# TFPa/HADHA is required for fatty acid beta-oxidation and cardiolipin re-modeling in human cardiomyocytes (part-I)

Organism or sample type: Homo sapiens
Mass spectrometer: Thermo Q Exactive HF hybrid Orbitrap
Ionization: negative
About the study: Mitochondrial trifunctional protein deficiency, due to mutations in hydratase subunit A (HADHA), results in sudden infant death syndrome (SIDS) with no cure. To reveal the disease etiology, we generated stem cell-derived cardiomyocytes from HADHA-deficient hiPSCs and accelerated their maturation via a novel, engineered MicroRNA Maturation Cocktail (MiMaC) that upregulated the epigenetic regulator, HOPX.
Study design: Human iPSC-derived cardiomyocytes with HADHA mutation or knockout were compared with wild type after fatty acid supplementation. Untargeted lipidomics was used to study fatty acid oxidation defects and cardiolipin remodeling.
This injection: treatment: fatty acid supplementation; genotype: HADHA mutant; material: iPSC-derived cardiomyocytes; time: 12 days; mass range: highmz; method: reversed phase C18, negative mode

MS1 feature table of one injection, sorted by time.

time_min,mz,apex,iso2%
4.64,1843.4194,1.3e5,-
4.64,1830.9133,7.9e4,-
4.64,1879.9263,6.8e4,-
4.64,1465.6440,5.9e4,-
4.64,1841.9148,4.5e4,-
4.64,1834.9086,4.4e4,-
4.64,1820.4106,3.2e4,-
4.64,1855.9170,3.0e4,-
4.64,1776.8885,2.1e4,-
4.64,1425.6065,1.9e4,-
4.64,1849.4152,8.8e4,-
4.64,1844.9134,5.7e4,-
4.64,1878.4153,4.3e4,-
4.65,1879.4244,6.7e4,59
4.65,1426.6107,3.3e4,-
4.65,1833.4079,3.3e4,-
4.65,1379.9912,2.5e4,-
4.65,1777.3914,2.1e4,-
4.65,1825.2867,1.7e4,-
4.66,1826.4145,4.2e4,-
4.66,1874.4061,2.5e4,-
4.66,1511.1432,1.4e5,-
4.66,1614.1339,1.3e5,54
4.66,1482.1608,1.2e5,44
4.66,1534.1432,1.1e5,-
4.66,1832.9117,4.6e4,-
4.66,1867.9078,3.0e4,-
4.66,1550.1447,3.0e4,-
4.66,1859.4182,2.8e4,-
4.66,1855.4153,2.7e4,-
4.66,1861.4114,2.7e4,-
4.66,1841.4047,2.7e4,-
4.66,1888.9072,2.4e4,-
4.66,1889.4231,2.4e4,-
4.66,1580.1399,2.3e4,-
4.66,1451.6246,2.1e4,-
4.66,1814.3949,1.8e4,-
4.66,1471.6184,1.1e5,-
4.66,1443.1067,1.0e5,-
4.66,1520.1343,9.5e4,-
4.66,1497.1194,9.2e4,-
4.66,1473.6150,9.0e4,-
4.66,1295.8205,8.9e4,36
4.66,1565.1228,8.3e4,-
4.66,1838.3982,7.9e4,-
4.66,1838.9031,7.1e4,62
4.66,1672.1388,7.1e4,39
4.66,1486.1199,6.0e4,-
4.66,1832.4104,4.6e4,-
4.66,1864.3996,4.6e4,-
4.66,1623.1941,3.9e4,55
4.66,1608.1241,3.7e4,-
4.66,1846.8988,3.3e4,-
4.66,1846.4008,3.3e4,-
4.66,1470.1518,3.3e4,-
4.66,1866.4040,3.2e4,81
4.66,1527.1252,3.1e4,-
4.66,1496.1145,3.0e4,-
4.66,1470.6106,2.9e4,-
4.66,1875.8989,2.9e4,-
4.66,1601.1335,2.9e4,-
4.66,1560.0980,2.8e4,-
4.66,1637.1206,2.7e4,-
4.66,1882.9078,2.7e4,-
4.66,1885.4117,2.5e4,92
4.66,1870.9042,2.4e4,-
4.66,1834.3987,2.3e4,-
4.66,1658.1211,2.2e4,-
4.66,1269.8054,2.1e4,-
4.66,1552.1445,2.1e4,-
4.66,1484.6235,1.9e4,-
4.66,1497.6299,1.9e4,-
4.67,1864.9019,3.9e4,-
4.67,1498.6138,6.4e4,-
4.67,1536.0812,6.3e4,-
4.67,1487.1142,6.2e4,-
4.67,1362.0810,5.6e4,37
4.67,1511.6186,5.4e4,-
4.67,1862.9001,5.0e4,-
4.67,1585.1096,4.7e4,-
4.67,1877.8991,3.2e4,-
4.67,1874.9017,3.1e4,-
4.67,1611.1319,3.1e4,-
4.67,1495.6167,2.6e4,-
4.67,1638.1184,2.5e4,-
4.67,1888.3920,2.2e4,-
4.67,1901.8990,2.1e4,-
4.67,1776.1366,2.0e4,78
4.67,1662.1084,2.0e4,-
4.68,1669.1284,6.2e4,45
4.68,1693.1320,2.4e4,-
4.68,1668.1227,2.1e4,-
4.69,1725.1145,6.1e4,73
4.69,1701.1145,6.0e4,50
4.69,1535.1058,4.3e4,-
4.69,1574.0651,4.1e4,105
4.69,1275.7959,3.3e4,49
4.69,1598.0633,3.2e4,-
4.69,1598.1226,3.1e4,-
4.69,1723.0943,1.9e4,-
